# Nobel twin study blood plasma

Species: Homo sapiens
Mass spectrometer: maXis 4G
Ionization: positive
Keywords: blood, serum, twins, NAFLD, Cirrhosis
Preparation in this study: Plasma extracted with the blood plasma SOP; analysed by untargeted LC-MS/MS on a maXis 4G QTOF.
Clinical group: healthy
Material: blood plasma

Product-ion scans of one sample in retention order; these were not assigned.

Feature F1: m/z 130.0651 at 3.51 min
strong (>30%): 130.0664
medium (5-30%): 113.9607 115.0136

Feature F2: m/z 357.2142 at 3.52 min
strong (>30%): 123.1171 216.1221 250.1532 357.2143
medium (5-30%): 81.0690 143.0945 145.0480 159.0647 184.1307 202.1075 217.1280 228.1237 263.1595 291.1921

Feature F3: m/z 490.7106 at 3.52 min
strong (>30%): 490.7100
medium (5-30%): 110.0716 168.9958 175.0112 185.1059 189.0874 214.0883 273.1054 289.0426 289.3083 345.6964 350.1367 389.0123 488.5119

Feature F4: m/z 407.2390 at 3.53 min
strong (>30%): 287.1952
medium (5-30%): 128.1048 210.9220 225.1145 245.1831 292.0255 300.0902 323.1969 326.1705 337.9929 358.0539 372.2183 377.0150 407.2411

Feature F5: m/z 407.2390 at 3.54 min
strong (>30%): 86.0950 128.1070 287.1989
medium (5-30%): 195.1078 209.1354 212.0903 223.1100 238.0331 245.1724 250.0539 288.2039 314.1303 363.9655 405.0544

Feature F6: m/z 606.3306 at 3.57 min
strong (>30%): 606.3311
medium (5-30%): 86.0958 242.1944 270.1920 308.0504 396.3179 407.2567 433.1906 475.2333 484.2480 531.7826 532.2823 541.2878 565.3315

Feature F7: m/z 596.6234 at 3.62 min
strong (>30%): 127.0856 539.5851 539.9225 540.2561
medium (5-30%): 110.0700 143.1179 253.0867 263.1430 310.1398 350.1520 488.2281 488.5552 488.8964 577.2813

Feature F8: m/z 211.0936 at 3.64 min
strong (>30%): 211.0922
medium (5-30%): 81.0714 84.9593 95.0831 114.0924 121.0863 126.9965 138.0717 149.0609 167.0518 170.9823 184.1231 192.0376 194.0819

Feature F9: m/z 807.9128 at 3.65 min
strong (>30%): 80.9459 155.0796 165.0513 403.8499 429.7069 461.2239 470.6896 514.0156 575.7402 579.1041 729.3571 741.7206 807.9075
medium (5-30%): 319.1336

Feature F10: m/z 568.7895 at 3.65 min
strong (>30%): 86.0968 227.1094 263.1399 314.1998 539.5883 539.9273
medium (5-30%): 155.0795 195.0743 226.1320 415.1838 492.2156 527.7484 540.5952 542.2995

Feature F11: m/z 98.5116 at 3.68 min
strong (>30%): 87.0039 96.0108
medium (5-30%): 77.9982 82.9940 85.0212 86.0061

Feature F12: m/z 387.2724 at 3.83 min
strong (>30%): 205.1308
medium (5-30%): 178.1203 206.1358

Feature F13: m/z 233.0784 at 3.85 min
strong (>30%): 233.0810
medium (5-30%): 123.0828 126.9910 131.1400 133.0306 156.1373 159.0182 175.0270 192.9993 207.0984 208.1430 211.1391 212.0963 220.1315

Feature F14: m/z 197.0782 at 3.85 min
strong (>30%): 108.0894 127.1129 141.0886 143.0048 153.0285 159.0142 159.0388 160.0720 168.9846 178.0871 179.1800 184.1191
medium (5-30%): 162.0495

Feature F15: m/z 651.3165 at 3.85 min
strong (>30%): 155.0797 263.1352 389.1797 648.6869 649.0293 649.3609 651.3089
medium (5-30%): 84.0823 111.0723 129.1048 235.1107 242.1167 251.1528 264.1362

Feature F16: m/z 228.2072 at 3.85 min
strong (>30%): 86.0944 87.0931 113.9663 114.0923 149.0601 150.0485 156.9815 166.9852 183.1470 185.0104 185.1225 186.9596 186.9911 191.0378

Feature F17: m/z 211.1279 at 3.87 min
strong (>30%): 105.0334 149.0591
medium (5-30%): 123.9767 124.0365 136.1199 139.0720 150.0592 151.0413 153.0562 155.1044 168.0895 172.0785 192.0640 192.9285

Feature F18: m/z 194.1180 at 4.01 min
strong (>30%): 138.0644 194.1190
medium (5-30%): 84.9589 133.9662 135.0444 136.1112 141.0511 142.0147 152.9337 153.1173

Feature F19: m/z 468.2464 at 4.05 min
strong (>30%): 285.1587 344.1778 345.1832 468.2448
medium (5-30%): 139.0062 178.1256 184.0746 201.8671 284.1531 343.1659 362.9710 365.0481 410.9049 427.2246

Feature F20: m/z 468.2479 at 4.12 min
strong (>30%): 285.1607 344.1745 468.2498
medium (5-30%): 187.0685 203.0715 211.1241 225.1311 270.1260 293.1747 295.2043 308.1537 336.6968 343.1598 345.1735

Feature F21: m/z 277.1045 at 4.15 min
strong (>30%): 277.1059
medium (5-30%): 129.0723 130.0638 135.0849 167.0311 172.0757 183.0972 193.0851 197.0797 219.0175 242.0570 255.1151 258.0590 260.0647

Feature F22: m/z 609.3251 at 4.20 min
strong (>30%): 86.0952 136.0742 167.0932 251.1825 299.1409 300.1336 359.1587 466.2334 484.2387 591.3210 592.3199 607.3147 609.3328
medium (5-30%): 331.1654

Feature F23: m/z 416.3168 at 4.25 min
strong (>30%): 299.1392 416.3138
medium (5-30%): 240.1222 271.1453 300.1421
weak (<5%): 194.1000 196.1033 225.0986 301.1467

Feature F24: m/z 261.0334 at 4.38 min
strong (>30%): 261.0343
medium (5-30%): 97.0621 121.0645 135.0816 149.0005 161.1305 161.9949 171.0732 176.8742 177.0023 193.0058 217.0414 239.0310
weak (<5%): 241.0823

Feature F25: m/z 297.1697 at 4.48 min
strong (>30%): 124.0746 125.0833 126.0919 285.1578 297.1679
medium (5-30%): 83.0857 85.0266 180.1013 197.1077 209.1097 211.1239 212.1289 270.1348 271.1444

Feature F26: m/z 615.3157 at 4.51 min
strong (>30%): 365.1465 366.1512 613.2999 615.3210
medium (5-30%): 202.0830 279.1409 282.1837 299.1392 321.1576 322.1620 343.1778 491.2348 576.7350 600.2479

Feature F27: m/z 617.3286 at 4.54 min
strong (>30%): 184.0736 208.9216 228.9080 245.9430 246.9176 285.9507 287.9450 331.9548 455.9848 475.9926 477.9232 540.0176 615.3140 617.3342

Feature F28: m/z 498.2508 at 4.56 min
strong (>30%): 303.1359 354.2781 355.2837 372.2887 498.2511
medium (5-30%): 129.0549 160.0770 188.0544 243.1117 275.1029 285.1210 302.1272 304.1351 452.2470

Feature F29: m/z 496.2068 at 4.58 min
strong (>30%): 303.1302 354.2782 452.2486
medium (5-30%): 198.0889 226.0800 228.0842 243.1086 255.1130 283.0038 285.1190 301.1207 304.1387 372.2915 494.2321

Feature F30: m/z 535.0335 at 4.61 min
strong (>30%): 183.9531 302.9887 348.9750 535.0306
medium (5-30%): 114.9206 201.9641 233.0016 242.9865 247.0216 293.9636 301.9871 307.0769 347.9632 500.0827
